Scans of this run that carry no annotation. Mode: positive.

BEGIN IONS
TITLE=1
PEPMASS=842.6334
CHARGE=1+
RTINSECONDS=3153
655.8380 3
657.6306 4
659.8549 2
675.6331 2
699.6376 10
700.6238 16
701.5955 100
702.3794 4
755.5745 4
783.5897 12
784.6116 5
824.5392 4
END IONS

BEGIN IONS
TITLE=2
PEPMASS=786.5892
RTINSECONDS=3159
184.0047 100
185.0423 27
186.0362 9
506.3116 2
522.4512 4
523.4530 3
645.5918 27
663.6561 6
743.4899 37
END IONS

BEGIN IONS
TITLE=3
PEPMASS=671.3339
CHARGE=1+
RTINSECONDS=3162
570.5809 100
616.4724 28
654.8036 80
END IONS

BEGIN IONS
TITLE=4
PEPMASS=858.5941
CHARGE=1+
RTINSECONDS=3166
184.0939 89
207.0398 2
208.0416 6
222.0464 2
530.5716 3
548.5068 7
550.3810 4
592.4386 3
623.5859 4
651.6355 12
673.5507 100
760.6245 12
771.6538 54
799.7123 5
839.3368 5
END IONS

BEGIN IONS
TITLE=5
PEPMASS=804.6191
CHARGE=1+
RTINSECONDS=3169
92.9163 4
100.1293 3
146.9814 52
183.8126 4
184.0727 55
313.2731 9
323.9155 4
329.3179 4
402.0681 4
414.9187 4
438.9107 4
473.1115 4
489.2330 7
522.2847 4
599.5058 10
621.4846 100
628.4406 3
656.2582 4
745.4743 13
800.0306 5
END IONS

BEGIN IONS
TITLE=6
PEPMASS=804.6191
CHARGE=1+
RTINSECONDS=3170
184.0166 1
420.4610 4
463.2028 2
488.5569 10
624.9620 3
649.6787 5
706.8245 3
745.3512 18
746.4521 17
749.3491 4
786.8380 6
804.6279 100
END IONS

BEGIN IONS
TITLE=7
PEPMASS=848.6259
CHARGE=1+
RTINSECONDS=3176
111.0632 5
120.9880 5
124.9995 7
179.1529 5
184.0727 100
198.0879 6
220.8444 5
258.9230 5
320.0851 6
328.9022 5
357.1680 6
381.0693 5
395.1320 23
413.1411 9
441.0311 5
505.4330 7
665.4376 7
694.8047 6
707.3968 100
838.4333 5
END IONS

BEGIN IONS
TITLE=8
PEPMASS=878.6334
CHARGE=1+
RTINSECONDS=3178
467.2058 27
490.2346 18
566.3265 87
651.5765 100
693.6527 58
729.5490 51
737.8091 62
818.4924 57
822.5276 39
843.5629 20
846.4197 21
859.8972 70
END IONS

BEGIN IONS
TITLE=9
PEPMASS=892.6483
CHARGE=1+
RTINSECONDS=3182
267.2725 4
286.0523 3
436.3253 2
526.4264 6
531.4957 3
586.4425 3
608.1855 3
651.6652 12
708.2472 4
709.4565 100
751.7952 2
794.5857 4
805.4625 2
832.8700 15
833.5830 67
857.8038 2
874.7911 2
END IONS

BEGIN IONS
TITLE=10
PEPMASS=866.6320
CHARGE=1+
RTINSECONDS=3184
208.0574 5
430.2442 23
600.3115 25
627.6829 22
648.4392 39
657.8926 33
725.7657 100
743.7031 37
784.2350 23
812.8418 22
848.8718 60
END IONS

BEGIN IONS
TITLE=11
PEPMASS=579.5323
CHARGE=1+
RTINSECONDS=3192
136.9993 2
151.1909 2
165.1897 1
216.0198 1
221.1079 2
239.1253 16
248.0139 1
249.1911 3
257.0713 1
265.2283 1
267.2000 13
295.2778 2
297.2498 2
299.2759 1
313.1639 2
321.3770 2
322.2842 1
324.9335 1
456.1735 1
499.5581 1
500.3751 1
561.6472 5
562.4466 2
563.9584 1
579.5262 100
END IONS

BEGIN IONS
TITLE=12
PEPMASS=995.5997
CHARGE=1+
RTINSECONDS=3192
184.1116 3
220.0882 31
232.0882 32
275.1303 6
293.1409 6
330.0650 100
345.1564 2
373.1068 69
END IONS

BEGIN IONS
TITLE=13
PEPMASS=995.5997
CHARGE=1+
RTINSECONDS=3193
232.0384 5
330.0198 40
373.0670 100
623.5008 6
952.5927 30
END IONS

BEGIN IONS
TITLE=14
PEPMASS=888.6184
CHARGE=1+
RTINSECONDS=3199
207.9617 3
262.0007 17
263.0233 4
265.0371 3
282.9836 19
284.0230 4
338.9452 5
401.2940 2
549.3552 4
599.3514 6
601.6779 3
606.5874 11
620.4309 3
622.1172 3
627.7180 4
628.5895 25
651.6428 9
668.4041 5
702.7590 4
703.6864 27
705.6615 5
773.4067 5
776.5544 3
792.5232 6
801.7844 6
806.6543 100
815.8706 3
828.5122 10
829.4762 10
830.7461 8
845.5139 18
852.4900 4
853.1460 5
856.8215 4
859.7357 2
870.5660 20
END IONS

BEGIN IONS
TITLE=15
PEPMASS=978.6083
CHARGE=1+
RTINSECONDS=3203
228.0067 24
295.1985 29
325.0739 29
326.3875 36
328.2236 62
376.1399 85
485.1334 31
492.5415 30
536.3140 42
578.6247 25
589.4816 24
611.6282 36
626.5050 27
639.3740 34
646.1584 40
651.5132 35
652.7649 89
708.6226 28
720.4612 30
739.7229 28
784.8895 100
810.6255 33
847.6603 31
850.3048 29
876.8159 42
877.5735 35
897.7014 43
900.0289 54
915.6527 32
918.8146 35
920.5306 30
936.9816 35
946.4176 70
959.8861 47
960.6099 32
961.2291 26
END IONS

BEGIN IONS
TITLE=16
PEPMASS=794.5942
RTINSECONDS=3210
183.9828 100
184.9806 30
186.0030 9
483.5842 3
611.4889 9
614.7274 12
625.5333 3
632.6827 5
653.5853 30
735.5302 35
776.6113 3
END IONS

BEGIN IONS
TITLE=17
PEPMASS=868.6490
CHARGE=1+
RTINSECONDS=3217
246.1843 8
270.0824 3
292.0786 3
326.1625 4
430.4176 5
448.4333 14
489.4296 10
528.3920 3
564.7830 9
584.3867 11
602.2608 10
603.4495 3
605.8412 8
609.8375 10
625.7441 4
649.6094 15
656.0133 5
667.5463 3
683.8546 3
726.7340 17
727.6693 100
728.6267 4
734.5332 4
745.0026 9
755.6309 9
770.7152 7
781.6284 13
785.3779 4
788.8573 7
809.6887 21
810.8853 4
812.5647 5
831.9999 7
832.8539 5
850.4227 17
852.0283 4
END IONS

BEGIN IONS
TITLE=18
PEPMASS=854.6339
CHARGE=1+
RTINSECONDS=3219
184.1440 27
244.0069 24
387.3519 85
430.3167 35
570.4246 39
572.1899 67
578.5471 32
588.2903 56
644.1827 65
756.4835 32
767.6948 100
795.3507 29
836.6974 95
END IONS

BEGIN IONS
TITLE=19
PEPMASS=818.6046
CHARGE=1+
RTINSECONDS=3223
184.0982 88
635.5245 14
759.5156 100
END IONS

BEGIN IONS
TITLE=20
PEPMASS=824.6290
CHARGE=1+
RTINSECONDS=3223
184.9979 16
194.1276 24
264.3225 10
325.3476 19
489.7416 13
526.2467 25
543.6816 10
603.6160 17
632.8170 20
646.5363 16
671.5913 13
726.9042 100
766.5178 30
806.9126 24
END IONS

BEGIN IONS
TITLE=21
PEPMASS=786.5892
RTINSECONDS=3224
164.0217 3
184.0665 100
185.0370 57
186.0728 20
425.3621 7
529.4640 7
624.6434 5
645.9090 2
669.5707 2
688.6050 10
699.6052 8
707.5972 10
729.3817 12
743.4342 6
768.7531 3
END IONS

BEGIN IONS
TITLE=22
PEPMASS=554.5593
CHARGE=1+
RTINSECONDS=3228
205.1674 62
299.1915 21
326.1832 35
331.2374 70
368.2694 91
457.4652 89
470.2798 43
498.3821 29
499.3138 100
539.5317 41
END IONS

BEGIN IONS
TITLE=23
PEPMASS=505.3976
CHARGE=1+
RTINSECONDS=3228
281.1406 81
325.1977 55
417.2682 100
423.4496 62
436.1707 56
449.1530 59
463.1996 30
487.4442 85
END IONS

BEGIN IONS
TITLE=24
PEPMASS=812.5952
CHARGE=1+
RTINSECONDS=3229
91.0540 3
93.0699 4
95.0854 7
97.1009 3
105.0699 2
109.1010 4
110.0208 2
119.0854 2
120.9658 32
123.1172 2
124.9996 5
135.1167 2
146.9814 4
164.0081 15
184.0729 100
185.0766 35
186.0772 34
187.0809 7
207.9975 29
209.0020 3
210.0024 2
341.3073 4
607.5555 3
629.5481 4
651.5294 5
673.5129 6
716.4581 13
END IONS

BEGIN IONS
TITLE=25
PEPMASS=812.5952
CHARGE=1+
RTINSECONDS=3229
183.9781 16
185.0660 5
185.9685 5
207.9827 14
341.3047 4
530.4845 2
596.7552 3
607.6333 6
627.7008 3
628.5162 5
629.5746 71
632.0430 3
646.3500 2
647.7123 4
672.5319 2
673.5981 77
674.4012 3
675.6244 3
677.4799 4
691.6124 10
716.5353 71
727.4591 17
751.7010 3
755.5941 48
756.7324 5
770.9137 3
771.5389 100
795.7782 2
796.7996 3
END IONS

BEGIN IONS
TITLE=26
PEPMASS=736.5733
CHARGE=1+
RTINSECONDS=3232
183.9904 100
184.9850 28
185.9857 14
END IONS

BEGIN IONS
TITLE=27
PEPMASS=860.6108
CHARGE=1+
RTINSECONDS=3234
184.0535 100
406.3772 6
477.5410 11
478.4130 13
549.3637 12
574.4796 8
675.7830 18
720.5861 5
762.5721 8
END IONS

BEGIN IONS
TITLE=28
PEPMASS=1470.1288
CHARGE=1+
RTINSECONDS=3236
734.6694 82
735.5807 100
736.5280 28
748.6382 12
749.6201 16
750.6046 4
917.6995 5
918.6542 7
919.6610 2
1410.0509 4
1411.1160 2
END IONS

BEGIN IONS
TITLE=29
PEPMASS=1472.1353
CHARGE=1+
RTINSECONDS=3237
124.9996 4
184.0729 100
185.0765 22
186.0773 12
736.5742 2
END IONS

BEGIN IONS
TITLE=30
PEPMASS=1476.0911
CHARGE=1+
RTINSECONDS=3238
504.2770 3
731.8651 12
734.6941 26
735.7178 6
736.5398 8
738.7968 10
741.6767 5
742.6326 100
743.8146 14
748.5317 10
749.7865 18
757.0587 4
814.1632 3
917.7454 5
925.6576 5
1418.1045 9
1468.4998 5
END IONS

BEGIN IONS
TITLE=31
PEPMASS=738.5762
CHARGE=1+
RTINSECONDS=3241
124.9995 7
127.0037 2
184.0729 100
185.0765 43
186.0772 43
187.0806 10
END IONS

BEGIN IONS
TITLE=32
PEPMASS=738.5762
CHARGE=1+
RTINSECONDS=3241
184.0299 100
185.0095 59
185.9954 51
187.0969 12
188.0915 2
482.3771 3
500.4786 3
END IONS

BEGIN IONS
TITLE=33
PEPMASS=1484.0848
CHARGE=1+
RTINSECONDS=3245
734.6703 56
735.6576 100
736.6648 49
749.7744 17
750.9221 19
753.9599 2
764.7720 3
840.3938 3
941.6693 4
1117.9786 7
END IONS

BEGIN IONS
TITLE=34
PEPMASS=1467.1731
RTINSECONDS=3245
713.5040 3
731.6225 34
732.6738 60
733.6221 27
734.6748 55
735.6014 71
736.7621 26
746.4276 2
748.8356 3
749.6935 12
750.8663 2
838.8597 3
860.5741 3
914.6978 2
917.6100 59
918.6390 100
919.6547 38
1449.2118 2
END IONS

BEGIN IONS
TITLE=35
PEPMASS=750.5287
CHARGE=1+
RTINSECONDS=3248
267.1552 4
268.2844 2
364.2522 56
365.3084 100
366.2687 52
385.3458 17
386.3542 38
387.3516 18
388.8473 3
609.5770 4
731.8542 3
732.6638 24
END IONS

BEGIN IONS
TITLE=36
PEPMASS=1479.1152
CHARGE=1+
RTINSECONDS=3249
478.2988 6
551.5792 7
731.8556 6
734.6328 87
735.6489 29
736.6700 12
744.6373 100
745.6995 36
748.6053 7
749.6571 4
750.6426 6
758.6401 20
759.8077 10
829.9939 8
830.7189 3
869.9767 5
917.8330 10
918.7405 10
920.0387 4
928.7118 5
930.8403 5
931.6890 3
1111.2524 21
1112.5546 7
1299.1497 5
1419.2865 4
1420.3926 5
1467.3344 7
1468.3854 5
1469.1700 2
END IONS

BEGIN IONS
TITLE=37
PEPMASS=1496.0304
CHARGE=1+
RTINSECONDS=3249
123.0113 3
124.9993 11
184.0726 100
185.0763 13
186.0759 4
211.7645 3
228.7476 4
301.1947 4
319.7123 3
324.1655 3
412.6526 4
426.3888 3
489.8272 3
549.3046 3
613.7505 3
623.3989 3
648.1275 3
714.3066 4
771.3468 4
851.3664 3
898.5343 4
917.3581 5
1050.5283 4
1150.9271 4
1262.6573 7
1297.8762 15
END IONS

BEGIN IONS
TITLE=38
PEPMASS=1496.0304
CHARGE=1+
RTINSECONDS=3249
364.2249 29
365.2863 5
385.2865 14
386.3654 7
508.2219 2
607.4540 8
608.6714 8
734.6696 13
735.6573 16
736.6424 8
737.5684 3
748.0016 5
748.6113 83
749.6450 100
750.9562 5
760.6530 7
761.6932 26
762.7353 14
774.7787 5
775.6665 2
918.5547 2
919.5695 3
970.8527 11
971.7688 22
1129.6882 5
1130.6686 4
1223.9133 3
1437.1014 3
END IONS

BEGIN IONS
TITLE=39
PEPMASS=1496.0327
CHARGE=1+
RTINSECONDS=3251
734.5595 75
735.5685 100
736.7471 8
748.6086 11
749.6492 13
750.7939 2
759.6338 2
760.5860 68
761.5856 87
762.6166 15
774.7157 10
775.6895 15
776.6532 6
917.6464 6
918.6094 3
943.7357 5
944.7422 8
946.0024 3
947.7386 2
970.7504 2
1000.3136 2
1128.4581 16
1436.2567 6
1437.0293 3
END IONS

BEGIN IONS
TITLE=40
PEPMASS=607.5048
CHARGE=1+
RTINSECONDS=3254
149.0327 3
158.9618 5
167.0640 5
173.1143 3
175.0330 6
183.1584 5
201.1830 7
211.1745 3
215.1928 5
227.2316 5
241.1601 3
248.2275 13
253.0869 10
267.2895 3
279.2486 100
303.3396 5
324.2103 3
385.2770 3
423.4273 8
515.5871 3
527.5416 5
535.6036 8
552.0160 6
553.5252 7
571.4551 11
589.4559 20
END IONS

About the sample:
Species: Mus musculus
Acquired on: LTQ Orbitrap Velos
Treatment: West Nile virus E218A mutant
Time: 4 days
Extract: MPLEx chloroform/methanol, lipid phase
Strain: C57BL/6J
Material: brain cortex
Method: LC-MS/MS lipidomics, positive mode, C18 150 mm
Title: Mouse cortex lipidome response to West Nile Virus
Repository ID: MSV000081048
